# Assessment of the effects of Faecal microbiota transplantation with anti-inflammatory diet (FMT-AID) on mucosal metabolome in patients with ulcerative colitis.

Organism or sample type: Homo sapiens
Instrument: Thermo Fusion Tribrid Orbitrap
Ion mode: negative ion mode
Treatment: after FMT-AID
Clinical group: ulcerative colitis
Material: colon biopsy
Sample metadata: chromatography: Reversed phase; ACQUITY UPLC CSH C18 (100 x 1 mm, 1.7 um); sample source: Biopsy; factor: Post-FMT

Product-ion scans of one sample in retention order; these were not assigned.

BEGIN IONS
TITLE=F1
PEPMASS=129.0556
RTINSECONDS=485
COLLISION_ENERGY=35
129.0548 4
125.9429 3
99.0835 3
98.9386 100
97.9306 11
81.0947 3
71.9240 3
END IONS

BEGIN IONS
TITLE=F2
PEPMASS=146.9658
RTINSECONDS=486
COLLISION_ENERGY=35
104.0431 4
102.9372 9
102.9314 26
61.9879 100
END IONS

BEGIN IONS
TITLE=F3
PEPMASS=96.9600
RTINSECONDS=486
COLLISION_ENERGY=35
96.9596 100
85.9333 2
79.9569 44
78.9585 60
71.9388 2
56.0869 2
END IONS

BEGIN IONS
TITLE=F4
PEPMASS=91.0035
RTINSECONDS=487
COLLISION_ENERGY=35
77.3525 100
55.7781 92
END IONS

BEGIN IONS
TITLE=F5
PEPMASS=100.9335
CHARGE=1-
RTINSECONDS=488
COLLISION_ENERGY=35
100.9327 100
79.8743 76
79.0602 81
64.0890 82
END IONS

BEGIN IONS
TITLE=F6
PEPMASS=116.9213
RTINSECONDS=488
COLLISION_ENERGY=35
100.9253 6
99.9252 100
END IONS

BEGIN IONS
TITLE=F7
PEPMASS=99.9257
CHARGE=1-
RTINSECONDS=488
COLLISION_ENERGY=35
99.9252 100
85.0722 12
63.6791 13
62.1931 15
59.7648 13
59.5164 14
END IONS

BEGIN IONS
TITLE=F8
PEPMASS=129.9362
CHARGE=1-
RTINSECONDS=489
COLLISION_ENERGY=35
88.0398 15
81.0663 10
75.9386 10
61.9879 100
END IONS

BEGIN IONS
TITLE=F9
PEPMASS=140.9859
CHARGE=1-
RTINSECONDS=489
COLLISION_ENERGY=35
128.9471 100
125.3774 75
89.6945 82
81.4445 81
72.9925 77
68.9531 89
59.7742 81
58.6360 79
55.4552 83
51.3876 86
END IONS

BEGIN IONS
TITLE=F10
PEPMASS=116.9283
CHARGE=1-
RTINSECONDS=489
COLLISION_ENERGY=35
116.9279 86
100.9255 6
99.9252 100
END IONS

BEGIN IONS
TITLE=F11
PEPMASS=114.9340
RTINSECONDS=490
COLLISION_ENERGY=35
114.9334 98
106.5100 10
97.9308 100
87.3683 9
55.7571 9
55.5294 8
50.7244 8
END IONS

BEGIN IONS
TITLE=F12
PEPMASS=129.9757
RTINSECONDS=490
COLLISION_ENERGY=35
103.7879 6
95.5158 6
88.0397 8
68.9127 6
63.0987 8
61.9879 100
60.8687 7
59.6924 6
53.4844 7
END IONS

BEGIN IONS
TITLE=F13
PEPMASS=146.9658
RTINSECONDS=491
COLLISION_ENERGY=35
146.9652 5
102.9371 10
102.9313 25
100.9364 4
100.9328 4
100.9252 5
99.9254 4
61.9879 100
END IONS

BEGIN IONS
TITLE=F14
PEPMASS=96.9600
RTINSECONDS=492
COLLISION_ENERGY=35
96.9595 100
79.9568 36
78.9585 54
62.0611 1
END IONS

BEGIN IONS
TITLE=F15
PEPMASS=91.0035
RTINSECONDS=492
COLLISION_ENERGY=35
70.0254 85
67.0405 89
52.9707 100
52.0409 90
END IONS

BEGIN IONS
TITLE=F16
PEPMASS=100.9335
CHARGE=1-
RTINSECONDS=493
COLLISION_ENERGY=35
95.5971 88
66.2088 86
60.1802 100
59.4486 81
57.2904 90
53.7122 97
END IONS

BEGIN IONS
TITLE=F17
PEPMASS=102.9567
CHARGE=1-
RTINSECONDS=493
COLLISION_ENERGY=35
78.0342 98
75.7861 87
67.4755 93
67.2088 100
61.2002 92
END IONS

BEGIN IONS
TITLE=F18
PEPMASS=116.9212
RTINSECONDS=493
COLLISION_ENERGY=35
100.9254 7
99.9252 100
END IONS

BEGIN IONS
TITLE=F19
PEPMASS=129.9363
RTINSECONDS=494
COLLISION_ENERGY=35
110.1041 10
102.0819 10
101.9327 9
88.0398 18
61.9878 100
55.0615 9
END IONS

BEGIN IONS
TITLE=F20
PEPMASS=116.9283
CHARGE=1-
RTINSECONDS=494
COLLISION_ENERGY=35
116.9279 89
100.9253 6
99.9252 100
END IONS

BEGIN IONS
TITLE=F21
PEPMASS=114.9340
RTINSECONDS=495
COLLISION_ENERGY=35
114.9335 92
105.7918 8
97.9308 100
91.0029 8
82.7190 8
77.6854 8
77.4614 8
73.4079 8
70.4926 8
64.6659 8
59.2200 8
57.5783 7
END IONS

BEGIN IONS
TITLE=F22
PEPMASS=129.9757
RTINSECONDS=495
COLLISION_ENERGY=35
105.7063 9
92.3105 7
88.0399 16
74.3329 8
61.9879 100
55.2921 9
54.8104 8
51.1827 8
50.5454 8
END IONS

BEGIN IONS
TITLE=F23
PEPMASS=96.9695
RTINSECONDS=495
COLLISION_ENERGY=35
88.0362 3
79.9569 62
78.9585 100
END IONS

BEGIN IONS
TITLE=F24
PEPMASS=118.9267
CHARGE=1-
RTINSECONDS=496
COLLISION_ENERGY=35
118.9261 97
101.9236 100
54.9587 15
END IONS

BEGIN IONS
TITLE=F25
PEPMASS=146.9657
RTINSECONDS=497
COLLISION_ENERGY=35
146.9644 6
102.9372 9
102.9314 26
100.9252 8
61.9879 100
END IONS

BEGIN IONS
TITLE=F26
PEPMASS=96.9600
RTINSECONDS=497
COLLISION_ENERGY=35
96.9595 100
79.9568 38
78.9585 62
61.8998 2
END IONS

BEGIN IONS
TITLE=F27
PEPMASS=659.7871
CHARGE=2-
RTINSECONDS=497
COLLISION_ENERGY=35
763.0651 9
721.4034 9
659.7823 100
650.7783 36
558.5080 8
412.5717 7
339.1659 15
181.0974 15
173.4713 10
164.0707 11
129.0662 36
110.4521 7
87.0557 16
55.6093 7
END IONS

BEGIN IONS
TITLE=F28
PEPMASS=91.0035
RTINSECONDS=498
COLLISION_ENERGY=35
79.5728 87
72.9956 93
66.5460 96
59.4036 90
58.7011 96
55.1135 100
52.5237 82
END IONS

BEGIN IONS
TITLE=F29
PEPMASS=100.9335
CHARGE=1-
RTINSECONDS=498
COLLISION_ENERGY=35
100.9331 100
94.7320 90
90.3590 82
62.5148 89
60.6770 97
58.5289 95
56.2520 88
53.4588 84
END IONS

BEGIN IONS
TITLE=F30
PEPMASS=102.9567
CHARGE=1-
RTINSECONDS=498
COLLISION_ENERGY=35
94.9639 91
94.0256 95
74.0982 88
66.8300 88
62.4647 95
57.3748 100
END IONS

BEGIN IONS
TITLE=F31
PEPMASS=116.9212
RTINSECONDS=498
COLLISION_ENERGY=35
100.9254 7
99.9252 100
END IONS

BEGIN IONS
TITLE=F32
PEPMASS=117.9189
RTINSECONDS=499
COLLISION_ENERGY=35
117.9184 12
105.9584 3
101.9235 13
100.9254 100
99.9253 18
75.9001 3
END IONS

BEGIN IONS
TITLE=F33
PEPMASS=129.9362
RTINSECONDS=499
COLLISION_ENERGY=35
124.8266 9
94.1738 7
88.0397 16
83.6867 7
67.4146 8
61.9879 100
54.8229 8
52.1548 7
END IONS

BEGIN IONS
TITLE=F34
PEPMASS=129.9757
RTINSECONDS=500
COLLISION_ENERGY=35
126.7743 6
98.7024 6
90.3209 6
88.0397 12
84.6322 7
84.6007 6
65.7992 6
65.7973 6
63.4078 6
61.9879 100
60.1255 6
59.3047 6
55.2969 6
51.4027 6
END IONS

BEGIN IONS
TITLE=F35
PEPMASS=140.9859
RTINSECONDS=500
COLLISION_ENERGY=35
130.3212 77
128.6191 84
108.7887 83
103.8124 77
102.9338 80
84.0205 100
73.3351 83
71.5125 75
65.1350 77
59.2094 79
55.8756 78
53.8478 79
END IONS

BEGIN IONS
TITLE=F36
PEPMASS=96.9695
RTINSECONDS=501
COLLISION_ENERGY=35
79.9568 50
78.9585 100
57.9751 2
END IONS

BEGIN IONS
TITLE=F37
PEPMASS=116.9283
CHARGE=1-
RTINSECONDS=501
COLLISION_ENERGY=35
116.9279 88
100.9254 7
99.9252 100
END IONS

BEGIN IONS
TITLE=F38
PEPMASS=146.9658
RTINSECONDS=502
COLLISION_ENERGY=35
146.9648 4
102.9373 6
102.9313 25
100.9329 4
100.9253 7
99.9251 6
61.9879 100
50.0071 3
END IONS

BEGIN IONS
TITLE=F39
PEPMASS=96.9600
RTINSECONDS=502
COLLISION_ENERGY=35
96.9595 100
79.9568 41
78.9585 60
73.3534 2
69.5563 2
66.4470 2
59.6796 2
END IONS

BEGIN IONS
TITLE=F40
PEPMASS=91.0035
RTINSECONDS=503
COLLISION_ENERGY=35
79.2746 98
75.8187 96
62.5621 90
59.4422 92
57.5854 100
56.7249 96
END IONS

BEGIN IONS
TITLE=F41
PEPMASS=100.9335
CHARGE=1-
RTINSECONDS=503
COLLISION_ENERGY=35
98.3653 99
88.5904 88
87.8091 87
73.0575 93
71.6015 100
51.1795 99
END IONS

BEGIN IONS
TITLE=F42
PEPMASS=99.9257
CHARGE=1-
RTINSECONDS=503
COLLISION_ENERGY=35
99.9252 100
92.3907 13
88.6276 11
88.4031 12
86.5606 12
82.1310 11
81.7337 11
56.8667 11
END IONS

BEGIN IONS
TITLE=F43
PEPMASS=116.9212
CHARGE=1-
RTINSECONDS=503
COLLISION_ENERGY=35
100.9254 7
99.9252 100
END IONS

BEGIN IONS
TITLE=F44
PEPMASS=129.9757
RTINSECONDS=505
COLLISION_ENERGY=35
112.1726 6
97.1479 7
91.0823 7
88.0397 8
81.6341 7
74.1137 7
69.6696 7
67.4565 6
61.9879 100
61.8484 8
51.5488 6
END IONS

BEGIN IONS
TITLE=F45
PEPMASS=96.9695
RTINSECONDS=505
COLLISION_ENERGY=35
79.9568 51
79.2158 3
78.9585 100
55.3363 3
53.1611 4
END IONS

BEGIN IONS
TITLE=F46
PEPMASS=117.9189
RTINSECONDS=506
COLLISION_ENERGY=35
117.9182 16
101.9234 13
100.9254 100
99.9252 23
94.8806 3
62.0809 5
END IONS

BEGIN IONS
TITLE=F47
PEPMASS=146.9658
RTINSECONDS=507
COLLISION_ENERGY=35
146.9648 5
102.9315 24
100.9328 8
100.9251 7
99.9252 4
89.0237 5
63.8893 3
61.9879 100
END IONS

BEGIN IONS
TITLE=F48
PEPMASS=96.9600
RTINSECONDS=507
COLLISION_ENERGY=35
96.9595 100
79.9568 36
78.9585 65
55.0583 2
END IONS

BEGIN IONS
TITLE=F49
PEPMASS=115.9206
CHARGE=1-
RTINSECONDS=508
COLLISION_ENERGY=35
115.9200 80
99.9252 100
END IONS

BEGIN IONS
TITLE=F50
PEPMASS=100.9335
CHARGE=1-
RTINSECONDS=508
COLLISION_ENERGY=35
94.2974 100
83.3670 72
75.8949 90
51.1814 74
END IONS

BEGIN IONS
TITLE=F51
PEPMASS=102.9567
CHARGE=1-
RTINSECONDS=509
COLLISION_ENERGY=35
79.9694 92
71.3991 79
64.9455 75
64.6163 84
64.0454 97
61.7081 76
60.6651 100
55.3073 74
END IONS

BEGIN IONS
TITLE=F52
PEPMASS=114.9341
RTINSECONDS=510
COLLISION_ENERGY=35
114.9336 77
97.9307 100
85.8966 8
70.0784 7
END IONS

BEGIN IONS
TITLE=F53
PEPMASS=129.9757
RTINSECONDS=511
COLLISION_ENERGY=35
111.7255 7
107.5920 7
90.5602 8
88.0397 8
85.3865 8
73.4854 7
73.3651 7
61.9879 100
59.1640 7
57.1049 7
53.6636 7
51.2135 7
END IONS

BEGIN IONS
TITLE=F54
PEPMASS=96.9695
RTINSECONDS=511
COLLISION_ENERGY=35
92.9288 4
79.9569 59
78.9585 100
67.0061 3
59.0786 3
54.0283 3
53.0552 4
END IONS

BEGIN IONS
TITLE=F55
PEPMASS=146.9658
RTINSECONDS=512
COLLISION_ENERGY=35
146.9652 4
102.9370 8
102.9313 28
100.9330 6
100.9253 6
62.0426 4
61.9879 100
END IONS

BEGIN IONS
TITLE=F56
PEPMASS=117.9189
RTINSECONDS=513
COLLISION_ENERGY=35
117.9183 14
112.8483 4
111.1412 4
102.9920 4
101.9235 16
100.9254 100
99.9253 24
84.9560 3
83.9160 4
END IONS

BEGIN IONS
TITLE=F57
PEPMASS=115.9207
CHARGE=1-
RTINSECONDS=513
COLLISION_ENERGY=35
115.9201 85
99.9252 100
END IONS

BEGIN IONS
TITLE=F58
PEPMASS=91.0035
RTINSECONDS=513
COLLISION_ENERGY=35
85.6692 90
69.8172 92
67.0562 96
61.0299 85
54.9387 100
51.8475 88
END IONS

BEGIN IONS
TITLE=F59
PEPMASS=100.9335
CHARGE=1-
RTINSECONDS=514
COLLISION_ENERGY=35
88.2637 98
87.3701 98
78.3109 79
77.6208 74
71.3854 86
70.9728 75
66.3480 77
61.8804 83
56.7398 79
51.2973 100
51.2616 91
END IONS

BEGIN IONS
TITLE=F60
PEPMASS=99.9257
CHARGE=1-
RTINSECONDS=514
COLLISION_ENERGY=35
99.9252 100
85.0988 12
63.4580 12
59.6682 11
58.5425 13
END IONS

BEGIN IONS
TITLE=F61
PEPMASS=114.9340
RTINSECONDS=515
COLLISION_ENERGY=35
114.9334 85
97.9308 100
82.4754 8
79.4696 8
76.6718 6
70.8647 8
60.3686 8
53.8125 8
END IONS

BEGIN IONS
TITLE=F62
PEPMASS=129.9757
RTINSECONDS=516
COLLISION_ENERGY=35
118.9099 6
97.9306 10
88.0398 14
61.9879 100
END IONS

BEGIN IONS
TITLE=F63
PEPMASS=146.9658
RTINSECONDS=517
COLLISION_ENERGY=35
146.9649 6
102.9314 25
100.9326 5
100.9253 10
99.9251 6
61.9879 100
52.0741 3
END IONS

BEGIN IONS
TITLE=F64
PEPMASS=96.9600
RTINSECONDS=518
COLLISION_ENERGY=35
96.9596 100
93.9688 2
81.0681 2
79.9568 34
78.9585 64
END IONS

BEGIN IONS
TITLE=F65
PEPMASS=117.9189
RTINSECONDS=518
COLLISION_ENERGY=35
117.9182 15
101.9292 4
101.9234 14
100.9254 100
99.9253 19
82.0077 3
69.9735 4
53.0395 4
END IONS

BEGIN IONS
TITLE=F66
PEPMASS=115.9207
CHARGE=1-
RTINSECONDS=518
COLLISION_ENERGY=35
115.9201 84
99.9252 100
END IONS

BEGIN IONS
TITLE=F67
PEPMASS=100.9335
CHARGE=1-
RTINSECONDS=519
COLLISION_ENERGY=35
100.9331 100
90.3883 62
71.7694 62
60.3034 61
58.6051 53
50.4723 64
END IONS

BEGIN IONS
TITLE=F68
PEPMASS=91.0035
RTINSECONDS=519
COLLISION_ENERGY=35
89.1386 100
59.8525 94
END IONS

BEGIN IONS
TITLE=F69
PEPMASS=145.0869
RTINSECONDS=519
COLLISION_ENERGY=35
145.0864 3
116.9280 3
115.9201 3
100.9331 100
99.9252 9
99.0810 4
END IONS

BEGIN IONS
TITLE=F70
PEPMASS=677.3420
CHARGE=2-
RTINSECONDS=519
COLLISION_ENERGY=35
677.3369 55
668.3336 100
646.3172 13
622.3162 11
573.2953 28
564.2898 8
551.2797 20
542.2759 20
297.6656 7
189.0694 75
173.4641 15
145.0974 19
141.0662 24
99.0557 7
END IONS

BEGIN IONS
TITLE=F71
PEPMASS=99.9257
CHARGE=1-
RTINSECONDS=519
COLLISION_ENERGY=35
99.9252 100
93.3722 12
92.2510 12
74.9185 11
66.0391 13
64.6924 14
61.2807 12
58.1183 12
51.3467 12
END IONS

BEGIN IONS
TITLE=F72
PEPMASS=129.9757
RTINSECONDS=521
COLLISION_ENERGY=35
125.0422 8
106.0524 7
98.9386 6
88.0398 15
72.8828 8
61.9879 100
60.0346 6
50.9499 8
END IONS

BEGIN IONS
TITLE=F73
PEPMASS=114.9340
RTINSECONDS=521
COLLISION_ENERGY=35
114.9334 95
101.5648 9
97.9308 100
84.0756 8
78.5382 7
END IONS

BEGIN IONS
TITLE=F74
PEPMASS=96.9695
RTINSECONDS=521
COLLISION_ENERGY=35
79.9568 46
78.9585 100
60.0858 3
END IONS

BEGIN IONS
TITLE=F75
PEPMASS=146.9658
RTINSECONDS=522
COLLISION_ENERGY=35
102.9371 8
102.9314 30
100.9328 4
100.9252 6
84.0763 4
61.9879 100
60.0728 4
END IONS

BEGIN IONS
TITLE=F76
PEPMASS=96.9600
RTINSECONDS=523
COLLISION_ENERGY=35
96.9595 100
79.9568 35
78.9585 74
77.2878 2
70.2636 3
57.7662 2
57.4391 2
57.3745 3
END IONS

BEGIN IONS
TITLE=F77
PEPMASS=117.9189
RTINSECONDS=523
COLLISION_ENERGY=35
117.9182 15
101.9234 13
100.9254 100
99.9252 24
75.0471 3
END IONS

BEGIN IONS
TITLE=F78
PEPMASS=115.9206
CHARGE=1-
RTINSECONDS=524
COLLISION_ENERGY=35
115.9201 87
99.9252 100
END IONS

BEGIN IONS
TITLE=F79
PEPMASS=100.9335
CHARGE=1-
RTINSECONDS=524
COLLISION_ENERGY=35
87.6569 99
75.5078 90
75.1940 96
63.6571 96
62.3812 100
END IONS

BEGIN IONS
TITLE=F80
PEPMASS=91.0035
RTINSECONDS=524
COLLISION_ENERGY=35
85.3454 100
80.6498 95
64.8285 97
61.6626 98
END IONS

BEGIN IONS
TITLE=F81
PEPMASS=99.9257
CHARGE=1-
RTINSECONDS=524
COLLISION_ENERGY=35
99.9252 100
97.8941 13
57.5289 14
55.8444 13
55.0553 14
END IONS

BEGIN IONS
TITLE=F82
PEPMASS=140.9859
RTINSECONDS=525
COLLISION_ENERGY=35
128.2049 73
90.7461 100
88.2249 71
69.8622 75
67.3774 66
66.4918 66
55.3113 81
51.3000 63
END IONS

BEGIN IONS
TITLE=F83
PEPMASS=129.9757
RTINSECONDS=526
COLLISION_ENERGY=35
97.9308 8
61.9879 100
50.9894 6
END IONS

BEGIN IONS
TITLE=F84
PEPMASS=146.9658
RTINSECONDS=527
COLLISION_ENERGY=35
146.9659 4
109.0198 4
106.0276 4
102.9372 7
102.9315 32
100.9330 7
100.9254 5
91.0163 4
81.1086 3
61.9879 100
END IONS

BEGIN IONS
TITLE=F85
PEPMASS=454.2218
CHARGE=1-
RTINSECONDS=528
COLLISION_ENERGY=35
181.0263 100
151.0158 53
END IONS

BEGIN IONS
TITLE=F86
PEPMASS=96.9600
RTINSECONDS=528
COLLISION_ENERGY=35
96.9595 100
79.9568 31
78.9585 77
75.9466 3
53.9394 3
END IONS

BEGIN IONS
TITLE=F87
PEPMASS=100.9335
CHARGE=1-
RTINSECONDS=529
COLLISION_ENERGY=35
100.9331 100
95.8091 81
79.2801 85
67.4215 83
63.7587 93
63.2030 89
61.2357 78
59.5036 97
55.1366 85
53.9000 91
END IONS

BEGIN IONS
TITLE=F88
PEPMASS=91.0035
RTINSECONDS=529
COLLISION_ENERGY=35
84.8309 80
83.4219 74
71.5792 77
66.3108 77
60.2687 77
59.8795 80
59.8398 88
50.0968 100
END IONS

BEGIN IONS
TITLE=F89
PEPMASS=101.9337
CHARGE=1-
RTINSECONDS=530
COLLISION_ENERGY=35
93.1559 100
89.1577 96
88.2780 94
74.7049 88
66.4270 99
52.4702 94
END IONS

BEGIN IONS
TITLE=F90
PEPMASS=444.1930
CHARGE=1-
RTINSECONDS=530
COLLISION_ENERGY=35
444.1913 100
416.9812 15
408.9602 14
377.0439 14
322.2725 16
129.9371 14
90.9149 12
END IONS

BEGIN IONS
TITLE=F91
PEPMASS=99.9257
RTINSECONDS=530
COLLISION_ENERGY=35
99.9253 100
92.0607 11
75.3099 11
74.6560 12
70.6573 11
65.4459 11
END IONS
